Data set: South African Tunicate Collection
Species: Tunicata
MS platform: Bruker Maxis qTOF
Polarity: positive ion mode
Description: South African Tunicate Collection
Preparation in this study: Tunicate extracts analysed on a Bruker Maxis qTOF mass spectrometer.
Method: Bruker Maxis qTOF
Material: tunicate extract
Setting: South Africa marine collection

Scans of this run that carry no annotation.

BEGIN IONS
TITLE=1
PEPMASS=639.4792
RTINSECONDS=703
151.076 25
179.071 27
197.083 13
207.065 10
225.077 100
226.082 10
264.125 9
337.204 12
467.334 18
468.340 11
END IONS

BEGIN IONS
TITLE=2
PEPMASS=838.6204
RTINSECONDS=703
300.159 37
318.171 23
328.153 17
346.166 100
347.168 16
364.177 19
670.431 17
730.456 18
782.552 42
783.564 23
END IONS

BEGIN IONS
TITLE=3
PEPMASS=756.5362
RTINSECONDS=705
256.135 6
274.144 9
302.137 7
320.152 25
321.154 9
584.392 11
644.416 6
696.520 9
697.519 9
756.539 100
END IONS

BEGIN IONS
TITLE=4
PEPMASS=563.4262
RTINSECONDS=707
109.105 4
180.101 4
196.153 4
314.231 4
324.119 5
451.310 7
560.401 6
561.230 4
561.411 12
563.429 100
END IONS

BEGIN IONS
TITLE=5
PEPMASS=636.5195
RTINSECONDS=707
133.066 30
179.069 34
192.136 29
207.067 40
225.077 100
243.088 42
264.125 89
282.135 53
355.213 38
467.341 53
END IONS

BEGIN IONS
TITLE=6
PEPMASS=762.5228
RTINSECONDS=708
122.096 31
247.098 16
265.110 60
321.150 19
586.403 16
701.486 16
758.547 100
759.547 52
760.548 14
762.522 66
END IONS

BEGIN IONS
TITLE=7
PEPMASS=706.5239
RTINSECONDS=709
260.134 10
336.213 20
337.227 10
362.192 10
392.280 11
438.282 10
594.409 24
595.405 11
704.525 17
706.525 100
END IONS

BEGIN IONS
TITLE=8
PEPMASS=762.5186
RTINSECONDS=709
122.097 12
219.102 13
247.099 17
265.108 36
641.466 12
701.498 11
758.547 100
759.546 36
760.550 12
762.521 53
END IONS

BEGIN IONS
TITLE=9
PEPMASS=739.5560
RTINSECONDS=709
225.077 16
233.085 12
321.149 13
463.306 15
464.309 19
575.426 100
576.431 37
577.430 20
737.515 19
739.556 83
END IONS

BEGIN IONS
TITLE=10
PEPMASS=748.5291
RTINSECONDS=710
233.081 18
274.141 21
302.140 16
320.151 36
576.383 16
666.518 15
688.507 41
689.515 16
709.381 26
748.530 100
END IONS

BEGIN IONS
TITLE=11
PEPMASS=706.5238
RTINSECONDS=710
336.214 16
437.265 12
438.283 18
448.342 15
483.278 12
548.389 13
551.418 20
594.389 17
703.511 14
706.524 100
END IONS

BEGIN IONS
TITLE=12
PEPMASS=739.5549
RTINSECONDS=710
217.085 12
264.160 12
320.149 18
458.250 15
463.303 14
570.367 15
575.427 100
576.433 48
737.503 12
739.557 73
END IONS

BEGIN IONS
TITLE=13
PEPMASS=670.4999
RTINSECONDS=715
177.088 3
334.128 7
335.127 3
428.248 2
446.252 14
447.252 6
558.377 23
559.382 9
560.375 3
670.504 100
END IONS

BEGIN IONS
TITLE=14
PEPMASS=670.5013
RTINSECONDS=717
334.129 3
428.242 3
446.253 16
447.256 3
558.379 33
559.381 12
560.385 2
670.504 100
END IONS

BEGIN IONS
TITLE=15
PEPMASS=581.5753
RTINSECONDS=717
275.280 2
331.310 3
332.314 2
359.344 2
441.420 2
455.432 2
497.471 2
570.657 2
579.562 8
581.578 100
END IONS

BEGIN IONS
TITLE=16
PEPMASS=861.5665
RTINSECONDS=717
217.103 9
247.095 9
311.115 13
333.099 11
351.109 19
689.429 10
801.549 19
858.606 20
859.615 12
861.571 100
END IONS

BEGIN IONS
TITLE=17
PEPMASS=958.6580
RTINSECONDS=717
331.121 10
342.171 11
349.130 28
367.142 16
406.183 24
671.507 12
898.641 10
901.602 19
956.647 41
958.659 100
END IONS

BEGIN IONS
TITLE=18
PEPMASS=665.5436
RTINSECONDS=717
174.127 15
204.140 31
276.123 35
294.136 29
295.138 19
334.128 16
406.256 14
446.251 64
558.376 100
663.464 14
END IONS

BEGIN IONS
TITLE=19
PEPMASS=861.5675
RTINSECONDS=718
275.097 13
293.104 22
293.170 11
311.113 18
333.095 13
351.106 14
802.555 11
803.588 13
858.601 18
861.568 100
END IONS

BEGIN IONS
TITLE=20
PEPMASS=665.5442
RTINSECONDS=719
204.139 45
248.131 19
276.125 56
294.131 56
334.130 31
407.264 18
446.250 74
558.374 100
663.452 18
663.575 18
END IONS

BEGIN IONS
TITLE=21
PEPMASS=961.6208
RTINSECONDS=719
303.124 12
331.119 12
349.126 31
388.174 10
406.185 12
898.634 12
901.598 12
958.658 64
959.660 70
961.621 100
END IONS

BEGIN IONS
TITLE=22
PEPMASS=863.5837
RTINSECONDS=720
275.090 11
305.101 13
309.096 10
311.112 18
351.108 14
575.426 19
801.553 15
802.537 14
861.569 83
863.584 100
END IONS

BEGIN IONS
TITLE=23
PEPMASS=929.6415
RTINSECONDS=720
332.155 13
391.184 9
697.496 11
736.528 8
847.636 9
869.622 37
870.623 14
871.620 11
926.584 13
929.643 100
END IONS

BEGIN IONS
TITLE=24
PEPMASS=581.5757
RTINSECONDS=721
278.285 2
331.313 4
357.327 2
359.346 2
360.338 2
418.249 3
474.303 3
578.439 5
579.563 5
581.578 100
END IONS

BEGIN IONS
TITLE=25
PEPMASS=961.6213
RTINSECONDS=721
303.124 9
349.129 30
350.134 11
406.188 11
898.638 8
901.599 10
957.654 7
958.659 57
959.666 58
961.622 100
END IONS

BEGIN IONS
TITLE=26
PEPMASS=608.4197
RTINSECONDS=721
155.129 4
284.238 4
565.561 3
592.598 4
605.419 13
606.422 4
606.590 5
608.421 100
END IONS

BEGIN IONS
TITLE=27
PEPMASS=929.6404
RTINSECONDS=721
367.195 8
735.541 9
736.527 8
758.504 8
847.654 11
869.618 38
870.634 13
871.628 13
926.635 9
929.644 100
END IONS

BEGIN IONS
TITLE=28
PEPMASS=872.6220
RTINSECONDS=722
305.103 9
323.115 10
374.190 13
402.195 9
420.205 11
575.428 11
761.510 10
812.611 10
870.604 36
872.622 100
END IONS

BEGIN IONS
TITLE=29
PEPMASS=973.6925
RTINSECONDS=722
217.108 7
351.109 17
801.532 7
802.557 6
862.577 8
913.671 10
970.736 22
971.691 12
971.741 16
973.692 100
END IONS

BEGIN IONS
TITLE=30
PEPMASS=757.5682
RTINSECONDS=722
355.070 4
403.259 4
431.252 7
432.239 10
515.384 16
516.385 6
533.318 6
645.448 17
646.448 4
757.571 100
END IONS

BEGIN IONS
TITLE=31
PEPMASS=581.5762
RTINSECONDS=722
151.152 2
316.289 3
331.309 6
359.340 3
360.354 2
373.362 2
474.313 2
579.452 3
579.556 9
581.578 100
END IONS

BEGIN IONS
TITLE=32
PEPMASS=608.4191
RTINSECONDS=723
227.916 4
341.176 4
542.423 4
605.423 8
605.539 3
606.425 4
606.513 2
608.420 100
END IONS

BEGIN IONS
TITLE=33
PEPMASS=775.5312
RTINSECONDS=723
265.072 4
378.269 3
551.287 3
589.321 3
663.408 15
664.415 8
665.418 5
719.466 5
773.572 4
775.533 100
END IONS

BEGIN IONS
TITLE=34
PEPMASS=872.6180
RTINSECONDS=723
323.115 26
420.193 9
434.221 9
703.420 11
763.464 7
812.595 9
815.560 12
816.566 9
870.607 37
872.624 100
END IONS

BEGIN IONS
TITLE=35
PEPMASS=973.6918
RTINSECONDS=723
305.102 8
307.118 12
351.103 13
863.598 8
912.676 8
913.678 8
914.662 17
970.722 18
971.701 19
973.693 100
END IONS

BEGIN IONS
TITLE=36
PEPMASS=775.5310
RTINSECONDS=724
221.085 3
285.099 6
493.274 3
551.284 4
663.407 15
664.412 6
665.426 4
717.535 4
719.471 3
775.534 100
END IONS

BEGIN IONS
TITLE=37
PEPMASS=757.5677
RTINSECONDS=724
299.064 5
403.257 5
431.250 7
432.241 9
515.382 12
516.392 5
543.370 5
645.445 11
646.458 5
757.573 100
END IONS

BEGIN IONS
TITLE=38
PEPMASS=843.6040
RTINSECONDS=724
497.333 5
731.483 5
761.603 12
762.604 5
775.537 4
783.591 14
784.586 8
785.597 5
840.566 4
843.609 100
END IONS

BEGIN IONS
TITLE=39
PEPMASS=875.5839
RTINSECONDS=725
305.106 20
323.115 47
760.500 9
812.593 11
813.607 10
815.565 19
816.565 10
872.624 92
873.630 57
875.587 100
END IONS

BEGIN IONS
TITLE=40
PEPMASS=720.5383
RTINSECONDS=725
340.176 9
392.286 11
410.299 14
452.301 43
453.306 14
496.289 10
564.432 18
565.438 13
608.418 20
720.541 100
END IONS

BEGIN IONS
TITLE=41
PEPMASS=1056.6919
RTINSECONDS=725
380.189 6
399.193 8
426.193 13
444.204 5
445.202 9
462.203 8
518.286 6
996.683 9
997.685 8
1056.700 100
END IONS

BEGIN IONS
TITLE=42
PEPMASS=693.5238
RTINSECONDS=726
311.293 4
369.225 4
411.269 7
412.278 5
651.506 4
652.490 4
689.468 4
691.437 8
691.500 5
693.528 100
END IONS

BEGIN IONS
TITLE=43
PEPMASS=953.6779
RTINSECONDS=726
324.161 33
370.160 33
387.165 34
388.181 40
404.169 46
406.201 64
423.221 33
477.326 49
951.677 36
953.681 100
END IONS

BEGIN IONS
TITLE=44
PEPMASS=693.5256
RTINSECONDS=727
200.153 4
288.134 4
353.226 3
411.277 8
412.316 3
625.290 4
690.490 3
690.648 5
691.571 4
693.527 100
END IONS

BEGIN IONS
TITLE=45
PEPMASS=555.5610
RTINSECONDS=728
135.093 2
290.272 1
305.292 1
316.287 1
331.311 3
333.328 4
345.326 2
359.344 2
553.286 2
555.562 100
END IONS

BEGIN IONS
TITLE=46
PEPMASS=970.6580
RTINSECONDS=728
351.105 7
356.184 9
372.184 8
418.186 26
420.194 7
798.510 8
910.641 20
911.636 8
913.680 6
970.662 100
END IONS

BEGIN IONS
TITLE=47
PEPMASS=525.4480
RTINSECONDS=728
207.049 8
318.303 8
522.424 5
523.287 16
523.406 6
523.596 6
525.449 100
END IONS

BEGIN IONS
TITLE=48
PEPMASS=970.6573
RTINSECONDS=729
326.179 8
351.111 7
354.168 9
382.163 7
400.180 11
418.191 24
910.638 14
911.646 6
912.636 7
970.663 100
END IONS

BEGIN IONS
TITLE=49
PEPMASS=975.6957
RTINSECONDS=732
333.097 12
351.107 17
418.187 24
912.655 12
970.668 14
971.668 100
971.755 14
972.673 58
973.694 93
975.704 17
END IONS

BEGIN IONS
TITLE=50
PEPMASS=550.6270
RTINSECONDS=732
125.134 29
225.133 35
290.282 29
300.284 19
305.299 34
550.634 100
END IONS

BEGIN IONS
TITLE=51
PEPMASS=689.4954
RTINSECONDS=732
315.236 5
353.118 6
465.251 14
577.370 22
578.380 8
685.969 6
686.437 6
686.496 10
687.520 23
689.497 100
END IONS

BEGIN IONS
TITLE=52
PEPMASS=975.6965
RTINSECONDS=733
333.096 12
351.108 13
419.186 11
912.646 19
913.675 15
970.647 13
971.665 99
972.666 60
973.690 100
975.705 25
END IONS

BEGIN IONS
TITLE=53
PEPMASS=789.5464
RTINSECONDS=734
184.072 6
279.086 7
565.298 6
674.454 5
677.418 16
678.439 8
729.523 7
786.584 23
787.580 14
789.545 100
END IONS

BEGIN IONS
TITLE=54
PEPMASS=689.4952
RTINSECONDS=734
353.120 4
465.242 16
466.249 6
521.302 4
577.370 20
578.366 11
686.450 5
686.995 5
687.515 22
689.494 100
END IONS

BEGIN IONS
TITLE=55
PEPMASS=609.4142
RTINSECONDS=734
305.148 4
369.197 3
441.224 5
502.464 3
605.419 4
606.406 3
607.366 2
607.589 10
609.416 100
END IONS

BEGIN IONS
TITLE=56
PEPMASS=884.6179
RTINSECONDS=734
327.269 10
328.149 9
374.157 16
375.163 9
391.277 11
392.754 9
393.173 11
712.482 9
881.631 21
884.617 100
END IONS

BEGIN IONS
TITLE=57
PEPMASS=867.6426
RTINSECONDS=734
277.113 42
323.108 60
362.159 92
700.484 50
760.495 46
810.570 40
811.579 44
812.602 84
865.623 96
867.640 100
END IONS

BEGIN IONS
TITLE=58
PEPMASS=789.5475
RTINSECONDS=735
235.098 7
279.087 8
565.300 6
617.403 8
677.423 18
678.431 5
729.526 5
786.582 16
787.585 17
789.548 100
END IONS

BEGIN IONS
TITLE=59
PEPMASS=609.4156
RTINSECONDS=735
147.122 1
369.215 1
441.231 4
442.229 1
478.547 1
607.424 1
607.587 2
607.886 1
609.415 100
END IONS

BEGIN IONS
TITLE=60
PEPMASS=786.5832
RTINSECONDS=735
235.099 31
279.088 34
565.292 18
617.401 16
674.462 25
677.422 29
678.429 14
729.528 23
784.569 17
786.584 100
END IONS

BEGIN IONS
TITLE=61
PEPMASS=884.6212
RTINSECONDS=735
248.109 4
303.181 6
328.157 8
374.157 9
712.478 7
773.488 7
824.587 13
825.606 4
882.656 4
884.620 100
END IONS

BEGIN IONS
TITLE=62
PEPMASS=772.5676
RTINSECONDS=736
184.077 8
194.127 10
207.133 13
297.097 9
335.222 11
391.281 71
392.285 24
519.363 22
521.358 8
772.568 100
END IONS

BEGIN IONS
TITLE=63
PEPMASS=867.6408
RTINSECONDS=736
344.155 25
361.149 26
362.157 46
379.170 35
519.364 24
760.492 42
794.582 26
810.591 26
812.690 26
867.644 100
END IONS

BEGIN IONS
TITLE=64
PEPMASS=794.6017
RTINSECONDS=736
184.073 18
281.099 7
618.399 7
678.431 11
679.445 8
730.536 12
789.545 8
790.554 100
791.557 75
792.562 31
END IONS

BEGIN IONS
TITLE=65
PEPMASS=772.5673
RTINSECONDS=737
166.095 8
207.137 9
293.168 11
335.219 33
353.158 10
391.279 33
392.287 26
519.365 18
576.433 8
772.569 100
END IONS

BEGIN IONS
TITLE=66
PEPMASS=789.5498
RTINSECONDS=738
235.097 5
279.087 20
297.097 7
617.402 10
677.423 7
678.427 4
729.526 11
730.529 7
786.581 5
789.549 100
END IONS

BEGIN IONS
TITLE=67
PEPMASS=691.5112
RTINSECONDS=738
465.247 4
467.261 8
468.267 4
577.372 7
578.370 3
579.383 19
580.387 5
689.497 22
689.570 2
691.513 100
END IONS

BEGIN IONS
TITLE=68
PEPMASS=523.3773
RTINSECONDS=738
208.205 6
226.214 6
438.242 9
523.378 100
END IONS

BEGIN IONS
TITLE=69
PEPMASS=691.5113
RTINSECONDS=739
465.245 4
467.263 9
577.370 7
578.370 1
579.388 27
580.394 7
581.389 2
635.447 2
689.498 22
691.515 100
END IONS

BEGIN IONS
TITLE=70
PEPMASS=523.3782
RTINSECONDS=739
207.126 7
523.381 100
END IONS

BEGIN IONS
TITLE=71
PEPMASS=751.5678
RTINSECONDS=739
184.073 10
215.183 7
469.308 9
645.444 9
709.381 33
710.381 24
711.381 32
749.512 11
749.561 14
751.572 100
END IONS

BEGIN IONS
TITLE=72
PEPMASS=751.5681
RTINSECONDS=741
469.314 4
470.319 3
640.403 4
645.453 8
692.515 4
709.386 5
710.389 8
711.390 8
749.522 4
751.574 100
END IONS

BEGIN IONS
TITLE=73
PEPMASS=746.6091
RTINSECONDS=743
323.300 36
469.310 31
691.515 21
709.389 100
710.385 47
743.357 22
743.549 24
744.730 23
746.616 52
END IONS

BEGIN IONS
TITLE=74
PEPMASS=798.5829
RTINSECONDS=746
184.072 12
279.081 7
574.327 8
686.450 14
687.455 9
761.585 10
762.589 6
795.591 9
796.595 8
798.583 100
END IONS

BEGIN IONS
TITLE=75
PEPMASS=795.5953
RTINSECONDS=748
184.076 33
280.086 24
281.094 19
686.458 100
687.452 24
761.583 20
791.560 55
792.569 57
793.560 37
795.590 90
END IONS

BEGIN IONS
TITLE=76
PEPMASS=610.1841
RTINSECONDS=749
149.044 29
239.093 49
266.998 25
281.049 26
285.010 51
299.062 49
355.070 100
356.070 24
357.070 23
610.182 90
END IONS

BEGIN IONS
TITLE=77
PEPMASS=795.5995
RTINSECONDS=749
184.073 44
258.153 23
574.330 32
686.458 100
687.467 36
761.587 32
791.557 46
792.566 27
793.571 30
795.588 34
END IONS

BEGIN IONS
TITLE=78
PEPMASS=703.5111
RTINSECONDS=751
367.138 1
405.186 1
461.250 2
479.261 9
480.267 3
591.385 25
592.389 10
593.394 3
703.511 100
END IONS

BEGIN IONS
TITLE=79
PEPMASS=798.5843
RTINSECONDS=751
184.073 3
214.156 2
574.334 4
575.348 2
686.459 21
687.461 10
761.592 4
762.596 3
796.587 2
798.582 100
END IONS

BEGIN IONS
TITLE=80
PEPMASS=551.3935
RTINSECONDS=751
153.057 100
END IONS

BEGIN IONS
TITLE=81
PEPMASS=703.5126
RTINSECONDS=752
367.137 1
461.253 2
479.262 11
480.265 3
591.386 35
592.389 10
593.393 2
703.511 100
END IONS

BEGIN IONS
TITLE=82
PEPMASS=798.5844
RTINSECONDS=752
462.207 2
463.222 3
556.328 3
574.334 6
686.458 19
687.463 7
687.540 2
688.464 2
761.562 3
798.582 100
END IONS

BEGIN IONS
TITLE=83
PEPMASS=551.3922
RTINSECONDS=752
317.301 46
337.211 70
549.372 100
END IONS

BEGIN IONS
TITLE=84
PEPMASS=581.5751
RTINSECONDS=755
316.288 2
329.293 5
331.302 3
359.340 4
455.435 2
525.515 2
579.551 3
581.575 100
END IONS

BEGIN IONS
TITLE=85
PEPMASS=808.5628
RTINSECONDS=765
146.118 100
147.091 34
147.121 8
148.112 28
149.107 7
150.127 40
325.098 9
326.101 8
679.478 7
765.377 7
END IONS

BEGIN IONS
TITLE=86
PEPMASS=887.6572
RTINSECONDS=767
105.070 7
229.142 6
581.369 7
773.523 13
775.525 16
884.159 5
884.633 9
885.541 5
885.648 58
887.653 100
END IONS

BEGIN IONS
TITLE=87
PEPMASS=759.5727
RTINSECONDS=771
549.958 9
551.319 5
663.449 8
755.568 6
757.581 15
759.573 100
END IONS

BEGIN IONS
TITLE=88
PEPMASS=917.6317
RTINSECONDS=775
179.098 5
305.096 4
352.108 4
522.279 4
633.364 4
805.510 7
857.618 11
914.671 28
915.672 11
917.633 100
END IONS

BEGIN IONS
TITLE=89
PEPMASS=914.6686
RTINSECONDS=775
305.101 20
351.113 41
745.480 22
746.489 28
805.505 28
857.607 33
911.745 25
912.649 28
912.691 42
914.663 100
END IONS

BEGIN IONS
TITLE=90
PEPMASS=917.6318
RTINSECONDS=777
305.104 8
307.124 6
351.108 13
745.485 7
805.507 6
857.605 17
858.618 13
914.669 24
915.676 14
917.634 100
END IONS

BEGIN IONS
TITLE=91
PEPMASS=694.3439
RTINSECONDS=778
472.172 4
637.287 9
653.318 100
653.434 4
654.321 59
655.316 37
656.322 21
692.455 6
END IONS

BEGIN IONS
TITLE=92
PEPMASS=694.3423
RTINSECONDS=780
597.252 8
637.286 6
639.281 5
653.319 100
654.320 44
655.319 48
656.322 18
692.526 5
END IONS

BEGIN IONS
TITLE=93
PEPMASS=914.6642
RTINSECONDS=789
265.108 42
293.170 54
305.104 51
306.109 37
309.101 67
333.100 46
334.102 38
351.111 100
857.617 50
914.676 48
END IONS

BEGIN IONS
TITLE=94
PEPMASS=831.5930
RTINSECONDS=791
193.082 6
265.077 5
333.213 7
719.473 43
720.484 12
721.486 8
827.662 7
829.602 7
829.650 6
831.601 100
END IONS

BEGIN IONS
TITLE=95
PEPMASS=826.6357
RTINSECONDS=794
170.106 39
307.095 34
455.228 35
493.545 30
607.338 71
645.402 46
719.476 100
823.520 44
823.625 73
826.625 45
END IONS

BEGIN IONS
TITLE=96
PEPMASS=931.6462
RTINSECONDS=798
128.870 8
305.102 17
323.113 29
868.656 8
871.622 8
872.628 16
927.668 24
928.680 46
929.684 25
931.648 100
END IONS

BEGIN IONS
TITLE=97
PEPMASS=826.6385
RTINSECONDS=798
261.076 22
263.088 21
265.070 26
607.342 49
607.445 38
719.468 100
720.467 24
775.533 21
823.613 21
823.668 43
END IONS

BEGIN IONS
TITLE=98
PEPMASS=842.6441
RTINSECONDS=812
279.095 30
509.257 29
673.474 22
730.510 22
733.497 65
734.502 59
785.599 33
840.636 42
840.684 35
842.653 100
END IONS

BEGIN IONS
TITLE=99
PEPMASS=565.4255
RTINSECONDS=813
282.281 4
310.311 20
561.383 5
562.413 6
563.403 7
565.428 100
END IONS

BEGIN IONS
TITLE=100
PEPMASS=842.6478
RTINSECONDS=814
182.191 21
235.093 32
279.086 25
417.286 19
621.358 28
730.522 19
731.526 26
733.495 18
840.638 19
842.649 100
END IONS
